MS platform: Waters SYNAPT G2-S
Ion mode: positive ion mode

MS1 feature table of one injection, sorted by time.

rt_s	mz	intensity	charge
966	284.2935	5.1e2	-
971	722.4988	2.1e3	-
971	803.6416	1.6e3	-
971	751.2172	1.4e3	-
971	665.4514	7.8e2	-
971	773.5832	5.9e2	-
971	281.1859	4.9e2	-
971	777.5804	4.2e2	-
975	462.2651	6.0e3	1
975	480.2753	4.3e3	1
975	522.5933	1.8e3	-
975	836.7558	1.1e3	-
975	737.6376	8.0e2	-
975	498.2858	6.5e2	-
975	254.1383	3.5e2	-
979	696.6475	1.3e3	1
979	337.2520	1.2e3	-
979	311.2030	8.6e2	-
979	830.6804	7.0e2	-
979	764.2230	6.0e2	-
979	717.5127	5.4e2	-
979	835.5981	4.9e2	-
983	688.1966	5.0e3	-
983	614.1852	1.5e3	-
983	409.2806	1.2e3	-
983	150.1124	8.5e2	-
983	222.0871	7.4e2	-
983	745.5515	6.0e2	-
983	399.3593	4.7e2	-
986	843.6874	2.1e3	-
986	464.2767	6.8e2	-
986	760.5590	5.2e2	-
986	468.3883	4.7e2	-
986	327.9614	4.7e2	-
986	678.4742	4.1e2	-
986	282.2065	4.0e2	-
991	786.5957	1.3e3	1
991	234.1850	9.5e2	-
991	607.3884	9.4e2	-
991	822.7371	8.8e2	-
